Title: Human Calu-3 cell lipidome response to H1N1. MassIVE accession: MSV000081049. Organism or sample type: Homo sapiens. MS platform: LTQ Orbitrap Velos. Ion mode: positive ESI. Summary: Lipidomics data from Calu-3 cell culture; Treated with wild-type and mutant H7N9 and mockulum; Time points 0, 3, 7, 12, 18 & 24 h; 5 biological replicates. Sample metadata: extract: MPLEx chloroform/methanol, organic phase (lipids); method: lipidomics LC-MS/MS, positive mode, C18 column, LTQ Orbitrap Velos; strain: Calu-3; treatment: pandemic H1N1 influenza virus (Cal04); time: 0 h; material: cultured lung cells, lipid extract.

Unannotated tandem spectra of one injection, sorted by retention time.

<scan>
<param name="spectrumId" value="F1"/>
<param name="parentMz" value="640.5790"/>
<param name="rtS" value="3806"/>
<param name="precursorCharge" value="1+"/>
<mz>179.0672 210.9152 259.7399 259.7542 264.2668 283.2591 292.2967 311.2892 313.2691 367.3159 395.0909 514.8191 518.9732 590.1071 605.5548 622.6113 640.5783</mz>
<intensity>198 225 205 183 999 948 478 572 439 400 759 250 231 205 317 263 508</intensity>
</scan>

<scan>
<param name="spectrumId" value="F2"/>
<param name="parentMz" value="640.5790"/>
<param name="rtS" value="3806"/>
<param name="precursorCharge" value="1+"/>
<mz>240.2130 283.2890 292.2738 292.8859 307.2813 339.2983 359.3959 367.3023 370.3150 384.2726 458.4304 472.4886 474.2118 509.1914 554.1094 557.4759 568.0342 584.4030 585.3635 594.4819 614.4285 623.0580</mz>
<intensity>201 342 596 141 237 154 304 730 189 389 229 172 275 270 489 261 187 273 795 235 196 999</intensity>
</scan>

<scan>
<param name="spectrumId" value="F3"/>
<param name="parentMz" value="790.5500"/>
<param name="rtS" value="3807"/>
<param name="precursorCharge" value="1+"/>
<mz>184.1439 185.0284 324.8876 464.4415 495.5584 505.4046 552.6412 611.0333 616.8630 649.4324 666.8025 692.5815 731.3174 734.3981</mz>
<intensity>984 79 267 312 179 76 312 187 156 137 999 218 248 302</intensity>
</scan>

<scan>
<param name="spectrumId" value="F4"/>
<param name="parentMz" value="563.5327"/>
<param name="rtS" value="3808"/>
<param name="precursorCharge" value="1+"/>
<mz>121.0246 123.0244 135.1076 137.0267 149.1649 151.0681 163.1291 165.0908 177.1366 179.2264 191.0880 193.2004 205.1626 207.1675 219.2144 233.2163 239.2221 251.2550 257.2973 289.3177 297.2724 307.2699</mz>
<intensity>61 98 133 74 114 69 79 62 72 48 80 38 74 34 48 66 32 32 33 544 100 999</intensity>
</scan>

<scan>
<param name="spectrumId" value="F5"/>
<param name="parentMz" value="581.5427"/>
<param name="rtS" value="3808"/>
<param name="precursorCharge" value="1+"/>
<mz>95.0844 96.0877 97.1000 98.1033 109.0998 110.1032 111.1155 112.1185 123.1153 124.1184 125.1307 137.1305 138.1341 151.1466 221.2230 239.2333 240.2371 257.2439 267.2646 268.2684 313.2694 525.0915</mz>
<intensity>999 223 710 75 683 162 371 67 316 124 122 207 55 80 57 295 114 63 104 81 286 69</intensity>
</scan>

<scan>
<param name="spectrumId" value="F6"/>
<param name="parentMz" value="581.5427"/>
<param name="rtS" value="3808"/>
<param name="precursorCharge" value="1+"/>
<mz>239.1845 240.2047 267.2702 268.2345 313.2593 563.5895 564.2746</mz>
<intensity>253 148 101 116 795 999 69</intensity>
</scan>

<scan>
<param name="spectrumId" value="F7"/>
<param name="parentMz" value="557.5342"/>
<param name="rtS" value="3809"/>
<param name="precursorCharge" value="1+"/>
<mz>293.0516 305.0058 331.2346 403.3792 417.4971 501.3990 521.4934 522.3345 539.6837</mz>
<intensity>120 225 317 600 139 579 460 172 999</intensity>
</scan>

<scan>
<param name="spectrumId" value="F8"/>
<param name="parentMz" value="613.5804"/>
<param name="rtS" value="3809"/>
<mz>127.1330 149.0947 183.1161 225.2466 247.2675 264.1895 265.3314 281.3435 294.3062 297.2419 309.3630 311.2621 358.1857 371.4055 373.2837 431.8359 539.6249 552.3400 554.6091 570.4473 583.4614</mz>
<intensity>113 307 60 250 188 414 413 253 227 999 181 307 81 155 287 106 177 355 202 69 170</intensity>
</scan>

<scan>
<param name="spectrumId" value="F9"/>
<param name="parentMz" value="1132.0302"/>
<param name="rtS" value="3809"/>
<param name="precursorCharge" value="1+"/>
<mz>499.4754 505.5658 675.8842 726.3871 833.5657 876.5338 982.6957 984.2493 1027.7036 1031.8956 1044.5138 1059.4691 1066.0507 1072.9567 1073.8569 1087.7600 1096.7609 1102.9890 1105.7228 1114.2145 1114.8757 1122.6979</mz>
<intensity>507 152 220 218 237 172 421 325 201 147 169 142 211 291 641 188 471 254 167 914 401 999</intensity>
</scan>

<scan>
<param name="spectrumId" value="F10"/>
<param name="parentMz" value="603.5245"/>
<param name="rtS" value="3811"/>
<mz>175.1426 259.2750 265.2867 321.3018</mz>
<intensity>222 273 999 327</intensity>
</scan>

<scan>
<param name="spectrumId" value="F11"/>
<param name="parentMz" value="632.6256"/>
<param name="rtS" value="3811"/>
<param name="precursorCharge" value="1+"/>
<mz>252.2653 264.2650 282.2753 632.6246</mz>
<intensity>125 999 218 41</intensity>
</scan>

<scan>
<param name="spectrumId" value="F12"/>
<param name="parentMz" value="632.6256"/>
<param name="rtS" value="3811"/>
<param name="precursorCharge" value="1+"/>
<mz>264.2413 282.2516 368.3989 392.3458 602.6557 614.6650</mz>
<intensity>694 65 52 32 152 999</intensity>
</scan>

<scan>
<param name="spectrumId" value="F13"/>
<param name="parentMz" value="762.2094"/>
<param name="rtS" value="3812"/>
<mz>149.0428 151.0394 184.0707 185.0742 221.0810 224.9759 225.0405 281.0478 282.0480 283.0445 299.0576 300.0580 301.0551 343.0108 357.0622 361.0213 417.0285 463.2021</mz>
<intensity>120 47 999 124 47 37 31 49 34 65 59 41 73 48 35 59 34 113</intensity>
</scan>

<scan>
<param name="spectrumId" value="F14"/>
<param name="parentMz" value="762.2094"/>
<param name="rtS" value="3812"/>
<mz>184.0530 185.0173 281.0358 282.0358 283.0265 284.0302 285.0519 343.0113 344.1502 357.0714 429.1438 430.1407 431.1173 432.1418 433.1257 463.2756 503.2212 504.1290 505.1582 506.1542 507.1426 620.6779</mz>
<intensity>999 169 633 541 873 279 218 170 105 174 103 184 559 281 383 507 101 205 827 560 871 796</intensity>
</scan>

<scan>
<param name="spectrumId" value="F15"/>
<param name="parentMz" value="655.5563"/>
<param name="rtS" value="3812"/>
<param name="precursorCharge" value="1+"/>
<mz>95.0845 119.0840 121.0996 131.0837 147.1150 159.1146 161.1302 171.1146 175.1457 185.1299 199.1453 201.1607 211.1453 213.1609 227.1762 269.2227 283.2382 293.2227 311.2328 329.2437 385.2689 655.5562</mz>
<intensity>62 62 63 69 58 66 73 65 69 58 78 72 65 131 139 235 135 436 999 62 85 735</intensity>
</scan>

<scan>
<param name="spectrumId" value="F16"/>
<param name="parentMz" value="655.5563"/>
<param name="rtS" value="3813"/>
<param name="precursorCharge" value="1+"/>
<mz>213.1998 227.1420 269.2170 283.1946 293.1921 295.3000 297.2927 311.2292 329.2193 367.3537 369.2447 371.3471 381.2860 385.2701 387.2716 563.5909 599.3894 637.5777</mz>
<intensity>40 51 133 61 329 35 58 999 47 38 38 45 35 330 212 41 35 734</intensity>
</scan>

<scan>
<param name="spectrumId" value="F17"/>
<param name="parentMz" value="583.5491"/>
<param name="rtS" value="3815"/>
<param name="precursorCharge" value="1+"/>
<mz>123.1119 159.0622 197.1121 251.1379 259.1890 268.2283 279.2907 307.2637 313.3058 314.3221 325.3744 373.3586 383.1000 555.3391 564.6908 566.0571</mz>
<intensity>214 128 272 403 163 175 276 305 325 580 164 252 395 280 837 999</intensity>
</scan>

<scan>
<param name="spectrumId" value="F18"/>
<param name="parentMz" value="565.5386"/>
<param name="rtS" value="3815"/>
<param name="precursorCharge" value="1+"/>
<mz>95.0844 96.0877 97.1000 98.1033 99.1067 109.0999 110.1032 111.1155 112.1187 121.0996 123.1154 124.1189 125.1307 126.1344 135.1154 137.1311 239.2339 240.2356 282.2754 298.2788 310.3045 565.5432</mz>
<intensity>252 81 999 354 32 184 65 502 206 51 78 41 75 42 44 49 32 31 39 37 33 182</intensity>
</scan>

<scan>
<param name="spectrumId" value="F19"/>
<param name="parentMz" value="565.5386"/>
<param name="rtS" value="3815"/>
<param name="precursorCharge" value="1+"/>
<mz>125.0421 151.8842 177.8324 191.1647 194.2375 211.1166 234.2270 277.2286 279.1495 289.2442 291.0782 307.3109 308.3179 327.3995 341.3976 355.4233 420.1328 497.8326 500.7691 509.3493 547.5638 550.3022</mz>
<intensity>193 632 185 230 230 417 196 236 199 188 630 263 999 275 222 189 238 199 182 299 350 250</intensity>
</scan>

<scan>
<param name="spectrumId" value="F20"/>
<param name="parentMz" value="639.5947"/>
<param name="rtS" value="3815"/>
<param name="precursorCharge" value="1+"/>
<mz>151.1568 184.1486 239.1465 255.2874 280.2886 283.2438 284.2649 311.3667 312.3279 323.1937 357.9384 366.3915 374.0352 387.3501 401.3791 581.4694 603.5472 610.7115 611.9047 622.5791</mz>
<intensity>326 119 249 360 961 999 457 434 254 200 717 345 120 762 345 98 466 250 183 445</intensity>
</scan>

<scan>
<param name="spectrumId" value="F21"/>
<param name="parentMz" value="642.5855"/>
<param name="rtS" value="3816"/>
<mz>264.3260 313.3545 314.3165 339.3097 340.3497 341.3779 342.3636 368.3134 369.3185 383.4270 409.3598 482.3934 495.7051 543.4916 582.6469 583.5182 600.7456 606.7399 607.7023 620.0191 624.5161 625.5704</mz>
<intensity>150 86 147 145 112 291 202 102 228 188 76 95 80 95 106 92 113 75 627 170 999 952</intensity>
</scan>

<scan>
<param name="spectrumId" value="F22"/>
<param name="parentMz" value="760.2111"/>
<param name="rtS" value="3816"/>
<mz>149.0428 184.0706 221.0811 225.0395 281.0471 282.0475 283.0441 299.0575 300.0577 301.0555 341.0136 342.0135 343.0108 355.0653 356.0659 357.0630 359.0234 361.0216 415.0310 416.0307 417.0286 431.0811</mz>
<intensity>344 999 230 124 381 159 166 392 142 185 150 104 138 185 99 130 202 179 171 125 234 138</intensity>
</scan>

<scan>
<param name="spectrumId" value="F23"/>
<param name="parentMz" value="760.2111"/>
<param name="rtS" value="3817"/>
<mz>184.0250 281.0195 282.0168 283.0004 340.8138 355.0734 357.1252 364.3373 365.2794 392.3353 393.3139 420.3281 421.3772 429.1083 430.1218 431.0825 503.1089 504.1371 505.1253 619.6674 741.6381 742.9313</mz>
<intensity>216 796 357 480 165 118 126 282 243 285 289 169 204 346 230 468 392 375 999 456 177 148</intensity>
</scan>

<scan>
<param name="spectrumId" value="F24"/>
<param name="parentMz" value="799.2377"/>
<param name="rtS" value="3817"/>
<mz>184.0419 185.0700 265.2386 531.1994 558.5144 592.6752 615.6722 616.8429 617.6816 618.7863 636.5973 658.7809 738.6613 739.5813 740.5865 755.8042</mz>
<intensity>888 93 52 36 32 116 85 87 73 87 51 39 89 999 258 37</intensity>
</scan>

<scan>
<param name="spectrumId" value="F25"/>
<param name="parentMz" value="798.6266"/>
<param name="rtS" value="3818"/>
<mz>183.9808 558.4970 591.7230 657.6970 738.5765 739.6599 755.7181</mz>
<intensity>999 31 92 67 130 779 67</intensity>
</scan>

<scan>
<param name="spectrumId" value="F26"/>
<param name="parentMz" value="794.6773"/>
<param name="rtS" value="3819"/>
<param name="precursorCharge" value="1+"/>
<mz>184.0708 252.2654 264.2650 282.2754 616.6308</mz>
<intensity>82 120 999 117 50</intensity>
</scan>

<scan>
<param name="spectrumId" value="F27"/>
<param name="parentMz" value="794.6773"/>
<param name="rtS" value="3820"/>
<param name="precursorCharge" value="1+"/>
<mz>264.2432 368.4044 602.6604 614.6656 616.7117 632.6938 735.6243</mz>
<intensity>493 35 41 999 151 270 52</intensity>
</scan>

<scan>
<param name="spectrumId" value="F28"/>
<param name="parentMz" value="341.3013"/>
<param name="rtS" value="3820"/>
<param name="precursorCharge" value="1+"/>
<mz>93.0686 95.0844 96.0879 97.1001 103.0741 107.0842 109.0999 111.1155 117.0895 121.0997 122.1030 123.1154 125.1309 135.1151 136.1184 137.1307 149.1304 151.1463 267.2653 285.2751 324.9824 341.3009</mz>
<intensity>10 190 12 107 27 11 133 50 14 23 12 66 10 18 11 27 10 12 23 127 54 999</intensity>
</scan>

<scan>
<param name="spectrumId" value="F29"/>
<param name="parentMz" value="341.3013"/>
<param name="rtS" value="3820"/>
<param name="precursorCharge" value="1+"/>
<mz>83.1134 97.1161 123.1585 125.1450 137.0351 151.0961 179.1326 187.0934 247.2488 249.2810 267.2474 285.2755</mz>
<intensity>57 160 105 52 113 78 49 35 54 155 532 999</intensity>
</scan>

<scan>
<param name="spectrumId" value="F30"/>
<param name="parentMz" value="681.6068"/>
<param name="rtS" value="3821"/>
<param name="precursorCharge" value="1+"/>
<mz>293.2094 341.3043 385.3460 387.3324 395.4688 397.4900 407.3754 415.3470 417.3788 443.3703 537.6011 576.7038 589.5920 593.4513 604.5365 621.6357 623.7949 643.5244 663.0219 663.7402 664.6403 673.4418</mz>
<intensity>202 181 182 91 223 75 77 92 126 130 425 140 114 90 131 169 111 110 210 999 478 74</intensity>
</scan>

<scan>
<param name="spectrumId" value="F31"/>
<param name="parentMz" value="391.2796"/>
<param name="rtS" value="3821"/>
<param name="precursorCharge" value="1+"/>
<mz>151.1442 293.2546 294.2978 363.0292</mz>
<intensity>39 297 999 33</intensity>
</scan>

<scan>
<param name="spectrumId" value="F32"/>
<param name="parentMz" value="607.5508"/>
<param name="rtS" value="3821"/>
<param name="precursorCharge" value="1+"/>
<mz>93.0687 95.0844 96.0877 97.1001 98.1034 107.0842 109.0999 110.1032 111.1155 112.1187 121.0997 122.1029 123.1153 124.1186 135.1151 136.1184 137.1306 149.1304 150.1336 248.2426 266.2525 607.5486</mz>
<intensity>162 999 424 504 200 138 647 282 201 75 339 145 285 115 269 151 102 136 78 60 74 269</intensity>
</scan>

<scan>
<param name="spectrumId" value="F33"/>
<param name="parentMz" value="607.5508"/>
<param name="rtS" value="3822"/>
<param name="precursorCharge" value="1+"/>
<mz>135.0195 247.1832 248.1710 249.2411 265.1823 266.2276 267.2259 268.2257 269.3059 294.2878 321.3293 322.3530 323.3503 339.2628 341.3138 342.3469 343.2705 515.6240 533.5945 551.3087 589.5662 590.4083</mz>
<intensity>66 110 123 78 297 560 322 196 99 66 89 124 59 379 119 182 148 82 178 319 999 50</intensity>
</scan>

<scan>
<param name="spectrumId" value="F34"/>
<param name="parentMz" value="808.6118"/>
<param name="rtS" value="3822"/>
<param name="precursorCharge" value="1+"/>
<mz>91.0531 93.0688 95.0844 109.0997 119.0841 120.9645 121.0996 129.0529 133.0996 146.9797 164.0061 184.0706 203.1763 350.3734 361.2689 389.2995 448.3490 603.5196 625.5038 667.5844 749.5364 765.5594</mz>
<intensity>147 132 222 125 224 233 197 120 140 630 334 787 235 383 999 272 443 119 207 121 185 259</intensity>
</scan>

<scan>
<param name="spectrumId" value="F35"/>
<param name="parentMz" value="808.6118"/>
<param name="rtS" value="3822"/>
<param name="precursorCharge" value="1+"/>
<mz>361.3524 420.3847 428.5125 448.4467 525.3686 538.3151 586.6398 601.5844 616.6462 625.3767 626.9622 628.6266 646.0210 646.7097 647.6359 667.7006 685.7358 726.6420 749.6804 765.6979 790.8391 791.6591</mz>
<intensity>47 74 60 95 50 34 59 87 40 97 82 667 111 191 42 74 61 79 999 484 63 35</intensity>
</scan>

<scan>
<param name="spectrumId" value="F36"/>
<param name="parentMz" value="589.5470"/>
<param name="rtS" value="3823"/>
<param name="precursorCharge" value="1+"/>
<mz>93.0688 95.0843 97.1000 107.0842 109.0998 111.1154 121.0995 123.1152 125.1308 135.1149 137.1306 149.1302 151.1458 163.1460 247.2386 265.2495 307.2953 323.2894 589.5483</mz>
<intensity>35 253 999 38 200 543 107 107 106 102 46 55 37 42 37 61 49 47 170</intensity>
</scan>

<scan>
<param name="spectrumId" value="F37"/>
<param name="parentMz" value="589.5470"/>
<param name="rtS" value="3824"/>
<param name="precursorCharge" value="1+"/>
<mz>135.1451 137.1534 151.1712 153.0710 191.1650 193.1095 205.2594 207.2646 221.1287 238.9029 263.2573 289.2379 307.2569 333.2773 335.3575 405.4669 435.3595 515.7622 553.5627 570.6945 571.6329 572.6265</mz>
<intensity>60 80 64 68 69 59 93 99 49 57 45 334 999 59 104 61 51 176 119 75 212 91</intensity>
</scan>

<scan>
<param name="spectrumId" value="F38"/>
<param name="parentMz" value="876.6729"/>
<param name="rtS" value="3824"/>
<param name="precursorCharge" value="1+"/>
<mz>184.0176 492.4938 693.7583 735.8629 816.6217 817.7153 833.6565 858.6207</mz>
<intensity>999 40 43 34 90 215 30 56</intensity>
</scan>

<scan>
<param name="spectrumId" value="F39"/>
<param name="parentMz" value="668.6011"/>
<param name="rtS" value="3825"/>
<mz>106.8698 168.0739 175.9326 219.9769 266.2810 283.2591 284.2908 308.0175 311.2901 312.2938 313.2963 384.3785 541.6318 632.6222 650.6355</mz>
<intensity>37 30 32 37 96 598 180 34 850 354 172 91 33 102 999</intensity>
</scan>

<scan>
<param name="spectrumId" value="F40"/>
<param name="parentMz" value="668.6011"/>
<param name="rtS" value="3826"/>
<mz>283.2511 311.2713 312.3524 313.2503 340.3178 341.3063 368.3544 633.6982 650.6877 651.6381</mz>
<intensity>108 198 133 36 47 31 31 81 999 137</intensity>
</scan>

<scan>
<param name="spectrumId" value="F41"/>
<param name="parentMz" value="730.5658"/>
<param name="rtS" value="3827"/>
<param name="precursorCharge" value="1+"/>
<mz>95.0844 97.0999 109.0998 121.0996 135.1150 184.0707 265.2490 294.3117 339.2848 364.2566 367.3158 392.2872</mz>
<intensity>44 35 34 37 40 162 33 85 999 43 287 163</intensity>
</scan>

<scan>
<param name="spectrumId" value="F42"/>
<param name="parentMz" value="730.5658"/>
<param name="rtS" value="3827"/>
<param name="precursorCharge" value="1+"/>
<mz>184.0898 339.3437 364.2619 367.3225 392.3052 711.9224 712.7347</mz>
<intensity>60 244 242 98 999 44 206</intensity>
</scan>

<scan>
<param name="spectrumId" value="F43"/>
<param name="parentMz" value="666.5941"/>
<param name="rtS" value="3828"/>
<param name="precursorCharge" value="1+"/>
<mz>95.0842 100.9085 118.0658 121.1008 242.8057 264.8426 311.2896 312.2934 331.7239 340.2878 367.3163 368.3165 430.0909 475.2840 553.3792 561.0753 584.8369 615.1209 632.5634 650.7544</mz>
<intensity>49 44 47 56 42 52 999 801 48 155 106 171 47 44 47 47 58 54 135 57</intensity>
</scan>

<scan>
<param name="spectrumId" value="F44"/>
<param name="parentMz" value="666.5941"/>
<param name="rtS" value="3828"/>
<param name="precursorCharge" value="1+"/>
<mz>149.1391 264.2884 283.3231 301.2997 311.3384 312.3146 327.3032 330.1523 345.1376 346.4070 357.3785 363.3270 383.4521 426.5182 444.0983 555.4410 568.7864 591.6671 601.6157 608.2463 631.7649 650.4167</mz>
<intensity>69 60 542 98 999 540 137 64 143 135 89 97 60 88 55 163 162 87 110 119 323 307</intensity>
</scan>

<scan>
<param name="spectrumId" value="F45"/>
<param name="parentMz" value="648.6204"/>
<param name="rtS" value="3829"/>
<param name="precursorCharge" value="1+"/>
<mz>298.1280 344.2127 349.0956 392.4647 464.2218 480.3073 491.4745 520.7326 539.7552 552.8715 557.6005 558.7975 573.6137 575.5831 588.6556 590.5096 593.5577 604.8794 607.4664 618.7131 630.7212 631.6860</mz>
<intensity>49 60 40 46 37 72 39 141 94 104 356 72 39 191 78 62 85 107 92 75 999 530</intensity>
</scan>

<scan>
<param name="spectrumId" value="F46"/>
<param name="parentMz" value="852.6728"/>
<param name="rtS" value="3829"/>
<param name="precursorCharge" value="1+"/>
<mz>184.0490 326.4016 440.4010 508.4211 509.4795 564.8011 570.2708 645.7936 669.6143 689.6764 711.7455 721.7367 729.6960 754.9868 765.6731 790.7679 792.5674 793.6887 809.8044 834.9277 835.8994 843.5801</mz>
<intensity>999 36 45 56 91 49 117 40 150 65 276 37 102 88 63 55 40 586 127 120 75 103</intensity>
</scan>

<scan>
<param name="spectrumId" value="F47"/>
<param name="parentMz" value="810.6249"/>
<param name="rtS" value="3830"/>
<mz>618.6689 630.6490 632.7399 648.6630 751.7057 792.7025</mz>
<intensity>51 999 94 394 256 39</intensity>
</scan>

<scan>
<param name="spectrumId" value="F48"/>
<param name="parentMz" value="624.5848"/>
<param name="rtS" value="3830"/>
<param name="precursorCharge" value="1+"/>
<mz>265.3211 267.2428 268.2799 284.2654 285.3523 286.3019 339.3173 340.3329 341.3417 342.2724 564.4189 606.5997 607.3320</mz>
<intensity>76 40 58 55 57 45 226 274 331 257 32 999 100</intensity>
</scan>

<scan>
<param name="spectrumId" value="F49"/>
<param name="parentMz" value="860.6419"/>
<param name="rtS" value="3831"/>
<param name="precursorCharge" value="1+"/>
<mz>91.0532 93.0687 95.0844 105.0685 107.0842 109.0999 119.0840 121.0996 131.0837 133.0993 135.1148 145.0994 146.9793 147.1145 161.1307 184.0707 185.0742 186.0749 376.3889 387.2844 474.3635 719.5878</mz>
<intensity>57 65 76 56 51 44 78 68 50 50 35 43 38 31 31 999 87 33 153 996 245 33</intensity>
</scan>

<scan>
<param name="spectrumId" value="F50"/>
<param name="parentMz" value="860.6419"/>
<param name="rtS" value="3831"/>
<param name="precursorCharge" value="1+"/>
<mz>283.0674 387.3336 474.4133 503.3630 578.2408 588.4738 656.9431 719.7565 749.5891 773.6526 799.8390 801.7104 802.9325 805.5426 814.8911 817.8514 821.6420 828.5226 832.2468 841.9935 842.8436 843.9183</mz>
<intensity>83 139 892 92 252 80 124 235 128 270 167 999 461 96 101 228 98 154 154 523 338 99</intensity>
</scan>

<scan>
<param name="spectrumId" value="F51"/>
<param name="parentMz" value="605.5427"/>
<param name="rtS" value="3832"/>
<mz>95.0844 97.1000 109.0998 111.1154 121.0997 123.1153 135.1151 137.1305 149.1304 165.1614 247.2386 252.2650 253.2686 264.2650 265.2674 267.2646 282.2753 283.2788 587.5878 605.5414</mz>
<intensity>138 76 97 49 54 54 55 28 27 19 39 42 19 369 227 46 65 44 11 999</intensity>
</scan>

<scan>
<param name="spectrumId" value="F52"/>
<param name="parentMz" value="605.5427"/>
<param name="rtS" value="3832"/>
<mz>149.0664 151.1816 247.2741 249.2589 264.2438 265.2496 267.2202 282.2593 293.3385 313.2792 321.3928 341.3474 531.5895 574.6934 575.7055 586.6249 587.6327</mz>
<intensity>58 58 116 60 680 898 244 82 121 30 78 184 104 47 121 233 999</intensity>
</scan>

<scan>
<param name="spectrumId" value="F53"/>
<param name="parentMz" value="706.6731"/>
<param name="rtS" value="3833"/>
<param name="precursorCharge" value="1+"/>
<mz>184.0707 454.2171 580.3540</mz>
<intensity>999 30 30</intensity>
</scan>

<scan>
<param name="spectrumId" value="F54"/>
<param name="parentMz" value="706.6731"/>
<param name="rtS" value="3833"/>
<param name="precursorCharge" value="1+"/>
<mz>183.9961 393.3084 454.3187 468.4915 565.6216 579.4057 580.4143 581.4301 630.8181 646.5747 647.5386 648.8571 671.6172 688.7959 689.8035 698.2478 706.6674</mz>
<intensity>500 25 30 16 128 99 339 68 43 28 16 87 23 102 93 17 999</intensity>
</scan>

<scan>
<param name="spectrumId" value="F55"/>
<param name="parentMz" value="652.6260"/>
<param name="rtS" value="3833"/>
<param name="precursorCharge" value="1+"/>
<mz>95.0843 106.0550 109.0996 133.0845 223.0668 223.8488 238.7586 245.9052 297.2740 299.6878 311.2900 325.3074 332.3642 424.9835 473.4215 554.6406 559.9078 595.0091 634.6568</mz>
<intensity>119 103 148 133 98 93 108 132 999 115 931 132 109 128 113 105 116 113 260</intensity>
</scan>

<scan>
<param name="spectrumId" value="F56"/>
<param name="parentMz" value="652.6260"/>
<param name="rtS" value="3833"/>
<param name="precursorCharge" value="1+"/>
<mz>297.2179 311.2563 327.2632 341.3422 607.9106 616.4742 617.7104 634.6638 635.5308</mz>
<intensity>181 155 32 90 40 38 31 999 351</intensity>
</scan>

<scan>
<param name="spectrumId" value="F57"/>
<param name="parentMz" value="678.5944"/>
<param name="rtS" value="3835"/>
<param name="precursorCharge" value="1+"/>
<mz>95.0850 109.0996 118.8854 121.0635 133.0840 140.9627 149.0799 149.1346 184.0705 205.8419 228.8360 247.2010 259.9636 285.2555 291.2266 341.3004 377.3003 558.5855 587.7121 598.6016 643.5518 660.6558</mz>
<intensity>96 108 49 66 374 46 43 49 999 48 52 110 58 89 183 339 255 60 48 51 66 225</intensity>
</scan>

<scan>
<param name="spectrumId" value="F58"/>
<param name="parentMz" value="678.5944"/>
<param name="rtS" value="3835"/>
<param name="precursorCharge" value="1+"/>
<mz>303.2294 341.2660 377.3375 643.6165 660.9075 661.6254</mz>
<intensity>149 268 179 385 457 999</intensity>
</scan>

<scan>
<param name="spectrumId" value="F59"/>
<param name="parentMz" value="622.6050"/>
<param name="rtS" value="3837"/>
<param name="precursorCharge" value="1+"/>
<mz>271.1251 296.3085 313.2729 348.3336 435.2827 454.0128 477.2302 483.2221 509.5316 510.2422 527.5973 559.6137 562.2982 565.1651 566.2518 576.7743 586.5781 587.4783 604.5964 605.5501 614.0756</mz>
<intensity>46 40 31 39 37 34 34 43 46 89 42 62 53 91 110 63 52 52 999 255 86</intensity>
</scan>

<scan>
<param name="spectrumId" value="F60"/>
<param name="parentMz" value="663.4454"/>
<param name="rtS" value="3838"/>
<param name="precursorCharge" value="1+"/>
<mz>551.3368 607.3999 608.0776 644.6713 645.6727</mz>
<intensity>155 999 37 50 61</intensity>
</scan>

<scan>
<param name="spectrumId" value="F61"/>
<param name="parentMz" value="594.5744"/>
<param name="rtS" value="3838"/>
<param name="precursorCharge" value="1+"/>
<mz>95.0842 310.3058 311.3096 312.2916 316.8989 328.3155 329.3195 400.9915</mz>
<intensity>41 911 999 47 275 264 290 460</intensity>
</scan>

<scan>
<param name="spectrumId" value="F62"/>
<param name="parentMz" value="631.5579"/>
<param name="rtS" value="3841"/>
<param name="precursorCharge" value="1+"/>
<mz>93.0688 95.0844 97.1001 109.0999 111.1156 121.0996 123.1154 135.1151 137.1308 175.1458 189.1613 203.1765 252.2653 264.2650 265.2685 269.2225 273.2537 282.2753 283.2789 287.2332 291.2646 631.5565</mz>
<intensity>71 454 165 339 87 173 193 126 97 83 75 100 115 999 691 105 76 192 134 207 189 891</intensity>
</scan>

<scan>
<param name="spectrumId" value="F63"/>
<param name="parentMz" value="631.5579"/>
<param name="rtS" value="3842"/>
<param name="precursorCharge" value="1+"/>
<mz>264.2395 265.2259 267.2404 269.2377 273.2454 287.2108 291.3091 293.2925 341.3350 347.2401 349.3027 361.3350 363.3091 367.4406 539.6315 557.6090 601.6829 613.6404</mz>
<intensity>268 331 30 40 93 132 161 53 210 201 44 32 102 44 39 76 94 999</intensity>
</scan>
